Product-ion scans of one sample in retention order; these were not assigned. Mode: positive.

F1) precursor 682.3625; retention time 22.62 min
m/z:147.1168 I:2 / m/z:239.0474 I:1 / m/z:295.1094 I:1 / m/z:337.0238 I:9 / m/z:393.0865 I:18 / m/z:469.1186 I:5 / m/z:525.1803 I:40 / m/z:581.2429 I:100 / m/z:637.3060 I:13

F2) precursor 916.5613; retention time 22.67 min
m/z:245.2264 I:1 / m/z:263.2375 I:1 / m/z:337.0242 I:2 / m/z:393.0864 I:6 / m/z:469.1164 I:2 / m/z:525.1801 I:24 / m/z:581.2430 I:100 / m/z:637.3060 I:32

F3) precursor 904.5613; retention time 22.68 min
m/z:268.2638 I:2 / m/z:337.0239 I:2 / m/z:393.0865 I:6 / m/z:469.1213 I:2 / m/z:525.1805 I:22 / m/z:581.2429 I:100 / m/z:637.3058 I:31

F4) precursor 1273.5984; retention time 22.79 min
m/z:469.2141 I:3 / m/z:525.2369 I:15 / m/z:581.3207 I:41 / m/z:637.3865 I:100 / m/z:638.3209 I:1

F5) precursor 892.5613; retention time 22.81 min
m/z:256.2636 I:12 / m/z:337.0240 I:2 / m/z:393.0865 I:6 / m/z:469.1208 I:1 / m/z:525.1806 I:21 / m/z:581.2430 I:100 / m/z:637.3060 I:31

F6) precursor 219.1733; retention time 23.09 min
m/z:93.0319 I:20 / m/z:95.1129 I:37 / m/z:99.0876 I:14 / m/z:102.0720 I:3 / m/z:107.1191 I:57 / m/z:109.1153 I:32 / m/z:120.0798 I:4 / m/z:120.9735 I:100 / m/z:122.0173 I:9 / m/z:123.1002 I:51 / m/z:135.1258 I:93 / m/z:136.9806 I:44 / m/z:141.1479 I:9 / m/z:145.1817 I:6 / m/z:147.1914 I:4 / m/z:149.0876 I:86 / m/z:163.2008 I:73 / m/z:173.1803 I:4 / m/z:176.1604 I:15 / m/z:177.2031 I:91 / m/z:186.1018 I:10 / m/z:201.1200 I:98 / m/z:202.2165 I:16 / m/z:203.1999 I:27

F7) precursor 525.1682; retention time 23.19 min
m/z:239.5206 I:5 / m/z:295.6174 I:1 / m/z:413.4769 I:5 / m/z:469.3993 I:100

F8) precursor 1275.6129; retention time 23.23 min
m/z:337.0510 I:1 / m/z:469.2149 I:3 / m/z:470.1749 I:5 / m/z:471.1099 I:1 / m/z:525.1575 I:12 / m/z:526.2814 I:12 / m/z:527.2349 I:5 / m/z:581.2382 I:26 / m/z:582.2712 I:44 / m/z:583.3123 I:21 / m/z:637.3157 I:56 / m/z:638.3583 I:100 / m/z:639.3564 I:67

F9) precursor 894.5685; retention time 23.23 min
m/z:115.9724 I:1 / m/z:177.9183 I:1 / m/z:206.8459 I:1 / m/z:256.2634 I:16 / m/z:257.2667 I:13 / m/z:258.2705 I:2 / m/z:277.2273 I:1 / m/z:393.0879 I:1 / m/z:394.0898 I:3 / m/z:408.2347 I:1 / m/z:480.7572 I:1 / m/z:493.1126 I:35 / m/z:494.1115 I:2 / m/z:525.1799 I:5 / m/z:526.1841 I:10 / m/z:527.1849 I:8 / m/z:581.2430 I:38 / m/z:582.2455 I:100 / m/z:583.2487 I:85 / m/z:592.1273 I:1 / m/z:631.8541 I:1 / m/z:637.3039 I:16 / m/z:638.3088 I:67 / m/z:639.3111 I:79 / m/z:650.3291 I:1 / m/z:659.2870 I:36 / m/z:660.2910 I:4 / m/z:846.8415 I:1

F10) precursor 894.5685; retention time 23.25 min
m/z:256.2576 I:1 / m/z:257.2793 I:1 / m/z:582.3435 I:3 / m/z:583.3620 I:2 / m/z:637.3919 I:26 / m/z:638.3943 I:85 / m/z:639.3515 I:100 / m/z:659.3669 I:3

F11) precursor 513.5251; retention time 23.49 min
m/z:104.0057 I:2 / m/z:158.1768 I:2 / m/z:256.2635 I:52 / m/z:257.2671 I:100 / m/z:258.2699 I:49 / m/z:259.9913 I:2 / m/z:297.7489 I:2 / m/z:483.0303 I:2

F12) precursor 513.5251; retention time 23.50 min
m/z:256.2416 I:53 / m/z:257.2447 I:100 / m/z:258.2512 I:52 / m/z:495.5359 I:2 / m/z:496.4470 I:1

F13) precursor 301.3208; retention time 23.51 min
m/z:112.0967 I:4 / m/z:122.0647 I:3 / m/z:130.1189 I:4 / m/z:141.1610 I:10 / m/z:148.1533 I:5 / m/z:149.0173 I:10 / m/z:163.1521 I:4 / m/z:169.1056 I:4 / m/z:175.0119 I:3 / m/z:183.0511 I:4 / m/z:189.2050 I:9 / m/z:191.1988 I:23 / m/z:205.2096 I:5 / m/z:217.1117 I:13 / m/z:217.9641 I:3 / m/z:227.0409 I:13 / m/z:228.1865 I:5 / m/z:239.1973 I:4 / m/z:240.3030 I:15 / m/z:241.0929 I:2 / m/z:242.7664 I:3 / m/z:245.2589 I:3 / m/z:255.2903 I:9 / m/z:275.2277 I:9 / m/z:283.2386 I:100 / m/z:284.3105 I:21 / m/z:285.0953 I:3 / m/z:288.9861 I:4

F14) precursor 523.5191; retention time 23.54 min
m/z:90.9956 I:5 / m/z:91.8943 I:5 / m/z:104.1068 I:39 / m/z:136.9022 I:5 / m/z:165.8999 I:5 / m/z:184.0732 I:100 / m/z:256.2635 I:48 / m/z:264.2813 I:5 / m/z:266.0354 I:5 / m/z:268.2635 I:50 / m/z:269.1260 I:4 / m/z:294.9774 I:5 / m/z:326.3788 I:5 / m/z:360.0304 I:5 / m/z:381.2221 I:5 / m/z:448.3724 I:5 / m/z:455.2335 I:6 / m/z:465.2305 I:5 / m/z:495.4260 I:6 / m/z:506.3572 I:21

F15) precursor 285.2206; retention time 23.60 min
m/z:109.1321 I:4 / m/z:121.1397 I:5 / m/z:123.0430 I:82 / m/z:123.9868 I:7 / m/z:137.1685 I:6 / m/z:147.0408 I:38 / m/z:155.0627 I:13 / m/z:169.0938 I:10 / m/z:175.1629 I:3 / m/z:183.2126 I:10 / m/z:185.1465 I:5 / m/z:189.1596 I:14 / m/z:190.0045 I:6 / m/z:197.1340 I:53 / m/z:198.1676 I:4 / m/z:201.1077 I:15 / m/z:211.1205 I:39 / m/z:213.2472 I:15 / m/z:222.9296 I:6 / m/z:225.1618 I:100 / m/z:226.2227 I:9 / m/z:229.0158 I:4 / m/z:241.2483 I:4 / m/z:243.1805 I:65 / m/z:244.1878 I:9 / m/z:249.2182 I:3 / m/z:267.2271 I:95 / m/z:268.2781 I:19

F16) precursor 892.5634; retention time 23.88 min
m/z:130.1459 I:2 / m/z:166.0260 I:2 / m/z:191.1728 I:2 / m/z:256.2628 I:13 / m/z:337.0207 I:3 / m/z:338.3743 I:2 / m/z:393.0870 I:8 / m/z:493.5613 I:2 / m/z:525.1799 I:22 / m/z:581.2429 I:100 / m/z:637.3062 I:32 / m/z:650.2712 I:2 / m/z:791.4609 I:3

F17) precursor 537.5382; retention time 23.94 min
m/z:249.0482 I:1 / m/z:256.2134 I:44 / m/z:257.1622 I:1 / m/z:265.2422 I:2 / m/z:268.2766 I:1 / m/z:269.2556 I:2 / m/z:270.2835 I:3 / m/z:281.2243 I:4 / m/z:282.2080 I:100 / m/z:283.1520 I:3 / m/z:365.3640 I:1 / m/z:475.4433 I:1 / m/z:477.2582 I:2 / m/z:478.1648 I:1 / m/z:501.4896 I:1 / m/z:504.0923 I:3 / m/z:505.2134 I:3 / m/z:519.5275 I:17 / m/z:520.3251 I:13 / m/z:521.1809 I:11

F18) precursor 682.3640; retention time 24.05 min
m/z:98.9748 I:3 / m/z:117.8502 I:3 / m/z:170.9635 I:3 / m/z:184.0746 I:4 / m/z:204.8637 I:3 / m/z:258.9171 I:3 / m/z:285.0548 I:3 / m/z:327.3014 I:3 / m/z:337.0233 I:10 / m/z:393.0845 I:17 / m/z:431.9245 I:3 / m/z:438.4417 I:3 / m/z:525.1791 I:40 / m/z:581.2423 I:100 / m/z:614.7291 I:3 / m/z:637.3025 I:12

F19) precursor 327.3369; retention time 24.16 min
m/z:91.0659 I:8 / m/z:98.9840 I:68 / m/z:125.1117 I:8 / m/z:164.9217 I:12 / m/z:222.9686 I:9 / m/z:224.0872 I:9 / m/z:260.9774 I:11 / m/z:268.2718 I:100 / m/z:299.1740 I:12 / m/z:299.3152 I:24 / m/z:302.0891 I:9 / m/z:309.2987 I:12

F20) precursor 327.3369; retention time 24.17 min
m/z:97.0943 I:5 / m/z:127.0962 I:4 / m/z:132.9275 I:5 / m/z:175.0510 I:16 / m/z:183.1415 I:4 / m/z:189.0969 I:5 / m/z:197.1051 I:5 / m/z:209.1901 I:15 / m/z:215.1515 I:9 / m/z:233.1144 I:10 / m/z:239.1835 I:5 / m/z:243.2448 I:7 / m/z:244.9990 I:5 / m/z:250.9903 I:100 / m/z:252.0290 I:4 / m/z:253.1422 I:11 / m/z:255.2816 I:5 / m/z:267.2236 I:24 / m/z:281.2790 I:7 / m/z:282.2759 I:19 / m/z:284.2519 I:7 / m/z:285.1930 I:16 / m/z:286.2243 I:7 / m/z:291.1645 I:13 / m/z:295.2469 I:5 / m/z:300.3063 I:5 / m/z:309.2635 I:78 / m/z:318.8022 I:4

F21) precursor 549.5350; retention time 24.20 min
m/z:104.1068 I:27 / m/z:106.0241 I:9 / m/z:118.8389 I:5 / m/z:128.9536 I:13 / m/z:137.1060 I:6 / m/z:158.0382 I:6 / m/z:164.9294 I:14 / m/z:181.7877 I:6 / m/z:184.0733 I:100 / m/z:220.9567 I:14 / m/z:227.1633 I:6 / m/z:238.9677 I:7 / m/z:257.2863 I:6 / m/z:265.1078 I:6 / m/z:268.2637 I:28 / m/z:282.2766 I:15 / m/z:300.1839 I:6 / m/z:408.8572 I:6 / m/z:427.2104 I:5 / m/z:448.3146 I:6 / m/z:466.2394 I:10 / m/z:532.3857 I:9

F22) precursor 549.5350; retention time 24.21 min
m/z:164.9517 I:1 / m/z:184.0578 I:24 / m/z:221.0994 I:2 / m/z:268.2836 I:32 / m/z:282.2647 I:57 / m/z:465.1487 I:1 / m/z:489.5490 I:3 / m/z:531.4796 I:7 / m/z:532.4815 I:100 / m/z:533.3481 I:2 / m/z:540.6320 I:1 / m/z:541.5912 I:1

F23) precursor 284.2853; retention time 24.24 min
m/z:111.1141 I:1 / m/z:128.0952 I:1 / m/z:129.0264 I:1 / m/z:136.1443 I:1 / m/z:137.0908 I:1 / m/z:139.0648 I:1 / m/z:143.0827 I:1 / m/z:150.1150 I:2 / m/z:151.1691 I:1 / m/z:157.1215 I:2 / m/z:165.1062 I:2 / m/z:171.1275 I:2 / m/z:172.1246 I:1 / m/z:178.1664 I:1 / m/z:185.2314 I:2 / m/z:193.2123 I:1 / m/z:199.2464 I:2 / m/z:200.1459 I:2 / m/z:213.2568 I:2 / m/z:214.1776 I:2 / m/z:227.2827 I:1 / m/z:228.2869 I:2 / m/z:247.2516 I:7 / m/z:248.2691 I:8 / m/z:249.2582 I:49 / m/z:266.2693 I:17 / m/z:267.2613 I:100 / m/z:267.9890 I:1

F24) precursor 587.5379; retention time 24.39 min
m/z:271.3386 I:14 / m/z:282.2890 I:35 / m/z:289.2685 I:10 / m/z:306.2486 I:90 / m/z:311.2398 I:12 / m/z:370.0972 I:30 / m/z:411.2201 I:10 / m/z:439.2936 I:9 / m/z:445.4174 I:12 / m/z:446.6850 I:100 / m/z:447.3761 I:18 / m/z:456.4182 I:10 / m/z:457.3904 I:14 / m/z:478.5779 I:12 / m/z:485.7321 I:10 / m/z:487.2437 I:14 / m/z:489.3461 I:11 / m/z:499.3514 I:20 / m/z:513.6146 I:16 / m/z:525.6386 I:16 / m/z:527.2260 I:63 / m/z:529.4252 I:26 / m/z:545.3022 I:20 / m/z:551.5095 I:17 / m/z:560.8372 I:12 / m/z:569.4227 I:76 / m/z:570.5083 I:51 / m/z:571.3574 I:11

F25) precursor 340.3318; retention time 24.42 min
m/z:81.0896 I:17 / m/z:95.0725 I:15 / m/z:97.0218 I:15 / m/z:108.9801 I:9 / m/z:123.0663 I:18 / m/z:137.1214 I:11 / m/z:171.9393 I:8 / m/z:181.0482 I:8 / m/z:186.0842 I:14 / m/z:209.0817 I:23 / m/z:237.1257 I:8 / m/z:239.1215 I:12 / m/z:255.1059 I:12 / m/z:263.2051 I:9 / m/z:265.2345 I:13 / m/z:267.2715 I:59 / m/z:280.2851 I:19 / m/z:281.2972 I:13 / m/z:283.3446 I:9 / m/z:285.3142 I:24 / m/z:294.3507 I:8 / m/z:298.3404 I:49 / m/z:305.2094 I:10 / m/z:306.1055 I:9 / m/z:312.2826 I:100 / m/z:322.3146 I:91 / m/z:323.2534 I:82 / m/z:324.3007 I:8

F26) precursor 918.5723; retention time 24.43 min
m/z:282.2795 I:2 / m/z:337.0229 I:2 / m/z:393.0862 I:7 / m/z:469.1159 I:2 / m/z:525.1800 I:22 / m/z:581.2425 I:100 / m/z:637.3052 I:27

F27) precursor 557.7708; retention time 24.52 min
m/z:278.1483 I:17 / m/z:293.3608 I:8 / m/z:302.2632 I:7 / m/z:353.3702 I:11 / m/z:371.2810 I:13 / m/z:407.4263 I:14 / m/z:411.4485 I:17 / m/z:413.4454 I:10 / m/z:416.7896 I:17 / m/z:418.5031 I:15 / m/z:425.1803 I:8 / m/z:427.0917 I:9 / m/z:460.4868 I:11 / m/z:473.0484 I:10 / m/z:483.3203 I:17 / m/z:497.4467 I:21 / m/z:511.5411 I:13 / m/z:514.4952 I:9 / m/z:515.3389 I:20 / m/z:521.5922 I:13 / m/z:522.5203 I:27 / m/z:523.5529 I:12 / m/z:528.6464 I:10 / m/z:539.3726 I:56 / m/z:540.4171 I:100 / m/z:541.5500 I:42 / m/z:549.0970 I:26 / m/z:549.8858 I:12

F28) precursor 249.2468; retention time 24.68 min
m/z:95.0228 I:16 / m/z:96.0169 I:19 / m/z:111.0903 I:12 / m/z:120.9926 I:21 / m/z:122.0261 I:42 / m/z:123.0958 I:23 / m/z:124.0940 I:12 / m/z:135.0767 I:42 / m/z:136.0109 I:100 / m/z:137.0314 I:54 / m/z:138.0280 I:17 / m/z:149.0695 I:20 / m/z:150.0355 I:96 / m/z:151.0273 I:76 / m/z:152.1064 I:21 / m/z:153.1567 I:21 / m/z:164.1024 I:60 / m/z:165.1452 I:50 / m/z:166.1783 I:29 / m/z:167.0909 I:17 / m/z:177.1087 I:13 / m/z:178.0964 I:47 / m/z:179.1771 I:58 / m/z:192.2030 I:28 / m/z:193.1428 I:45 / m/z:207.2218 I:30 / m/z:221.2286 I:15 / m/z:231.1902 I:20

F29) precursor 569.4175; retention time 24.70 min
m/z:215.0754 I:21 / m/z:284.3314 I:12 / m/z:286.3247 I:15 / m/z:287.3098 I:11 / m/z:311.3735 I:58 / m/z:337.2831 I:15 / m/z:395.2577 I:14 / m/z:428.2976 I:45 / m/z:429.3340 I:31 / m/z:431.8425 I:13 / m/z:453.4282 I:23 / m/z:463.4309 I:15 / m/z:465.3702 I:15 / m/z:466.1785 I:20 / m/z:467.4572 I:11 / m/z:495.3796 I:22 / m/z:507.4958 I:10 / m/z:509.2163 I:53 / m/z:510.4967 I:19 / m/z:511.3756 I:12 / m/z:512.3592 I:13 / m/z:527.4484 I:10 / m/z:533.6168 I:20 / m/z:534.5290 I:15 / m/z:541.1836 I:12 / m/z:551.4528 I:100 / m/z:552.3918 I:56 / m/z:553.4879 I:16

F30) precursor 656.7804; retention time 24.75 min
m/z:157.2015 I:61 / m/z:338.2017 I:100 / m/z:383.1848 I:64 / m/z:406.1880 I:59 / m/z:478.5220 I:64 / m/z:588.6924 I:71

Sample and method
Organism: Homo sapiens
Instrument: LTQ Orbitrap Velos
Sample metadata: material: Calu-3 2B4 cells; method: lipidomics, positive mode; treatment: icMERS-CoV infection; time: 7 hours
Study: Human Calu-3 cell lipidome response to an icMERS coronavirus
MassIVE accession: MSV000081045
